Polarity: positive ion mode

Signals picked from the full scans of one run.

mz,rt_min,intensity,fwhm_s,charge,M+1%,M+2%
621.608,16.73,2.8e1,12,-,-,-
674.663,16.73,2.3e1,5,-,-,-
704.691,16.73,2.3e1,6,-,-,-
487.357,16.73,2.2e1,4,-,-,-
409.269,16.73,1.7e1,5,-,-,-
613.513,16.73,1.7e1,5,-,-,-
112.018,16.73,1.4e1,4,-,-,-
124.085,16.73,1.3e1,11,-,-,-
570.602,16.73,1.1e1,3,-,-,-
147.930,16.73,1.1e1,4,-,-,-
581.576,16.74,3.7e1,5,-,-,-
560.508,16.74,2.9e1,9,-,-,-
707.493,16.74,1.8e1,5,-,-,-
694.480,16.74,1.5e1,5,-,-,-
668.618,16.75,2.1e1,6,-,-,-
555.561,16.75,2.1e1,5,-,-,-
692.695,16.75,2.0e1,4,-,-,-
336.307,16.75,1.9e1,6,-,-,-
596.611,16.76,4.3e1,8,-,-,-
537.514,16.76,2.4e1,5,-,-,-
712.657,16.76,1.4e1,4,-,-,-
527.538,16.76,1.4e1,6,-,-,-
620.607,16.77,5.0e1,6,-,-,-
582.585,16.77,4.4e1,5,1,41,-
550.521,16.77,3.8e1,9,-,-,-
676.661,16.77,3.4e1,17,-,-,-
539.521,16.77,2.8e1,5,-,-,-
686.656,16.77,2.2e1,4,-,-,-
355.270,16.77,1.8e1,3,-,-,-
538.521,16.78,3.8e1,11,-,-,-
591.561,16.78,3.8e1,7,-,-,-
500.515,16.78,1.0e1,4,-,-,-
624.199,16.79,4.5e1,8,-,-,-
338.337,16.79,4.3e1,4,-,-,-
536.511,16.79,3.6e1,3,-,-,-
525.500,16.79,2.1e1,5,-,-,-
638.655,16.79,3.0e1,5,-,-,-
385.293,16.79,3.0e1,8,-,-,-
609.607,16.79,3.0e1,8,-,-,-
595.592,16.79,2.9e1,5,-,-,-
559.483,16.79,2.5e1,6,-,-,-
542.560,16.79,2.2e1,5,-,-,-
633.592,16.79,2.1e1,5,-,-,-
532.492,16.79,1.9e1,4,-,-,-
182.190,16.80,4.7e1,14,-,-,-
646.611,16.80,4.7e1,3,-,-,-
630.589,16.80,4.3e1,6,-,-,-
112.087,16.80,2.2e1,6,-,-,-
803.529,16.80,1.9e1,7,-,-,-
485.361,16.80,1.1e1,5,-,-,-
401.282,16.81,4.5e1,2,-,-,-
662.647,16.81,4.4e1,14,-,-,-
674.646,16.81,3.4e1,9,-,-,-
539.536,16.81,2.3e1,3,-,-,-
111.016,16.81,2.1e1,5,-,-,-
523.493,16.81,2.0e1,3,-,-,-
718.707,16.81,2.0e1,4,-,-,-
751.537,16.81,1.7e1,7,-,-,-
635.628,16.82,3.0e1,4,-,-,-
733.560,16.82,1.5e1,3,-,-,-
102.128,16.83,3.3e1,38,-,-,-
704.714,16.83,1.5e1,2,-,-,-
357.260,16.84,4.9e1,10,-,-,-
565.542,16.84,3.7e1,6,-,-,-
690.678,16.84,2.8e1,4,-,-,-
359.230,16.84,1.8e1,4,-,-,-
366.319,16.84,1.4e1,5,-,-,-
105.959,16.84,1.0e1,4,-,-,-
610.618,16.84,5.0e1,9,-,-,-
588.532,16.84,4.6e1,4,-,-,-
445.314,16.84,3.6e1,5,-,-,-
623.612,16.84,3.5e1,5,-,-,-
587.520,16.84,3.2e1,14,-,-,-
600.528,16.84,3.0e1,4,-,-,-
601.536,16.84,2.6e1,8,-,-,-
520.488,16.84,2.5e1,4,-,-,-
440.358,16.84,2.0e1,7,-,-,-
261.132,16.84,1.8e1,8,-,-,-
509.485,16.84,1.7e1,6,-,-,-
459.332,16.84,1.6e1,6,-,-,-
523.368,16.84,1.2e1,4,-,-,-
407.318,16.84,1.1e1,5,-,-,-
634.614,16.85,4.9e1,6,-,-,-
619.581,16.85,3.6e1,4,-,-,-
534.494,16.85,3.1e1,15,-,-,-
658.628,16.85,2.5e1,10,-,-,-
502.416,16.85,1.3e1,4,-,-,-
414.265,16.86,4.4e1,5,-,-,-
562.523,16.86,3.9e1,10,-,-,-
415.281,16.86,3.3e1,5,-,-,-
443.339,16.86,3.0e1,5,-,-,-
691.511,16.86,2.3e1,5,-,-,-
732.717,16.86,1.7e1,5,-,-,-
331.211,16.86,1.1e1,4,-,-,-
717.574,16.86,9.2e0,5,-,-,-
538.528,16.87,4.7e1,4,-,-,-
564.550,16.87,4.6e1,3,-,-,-
576.533,16.87,4.6e1,6,-,-,-
547.486,16.87,2.3e1,7,-,-,-
514.535,16.87,1.3e1,8,-,-,-
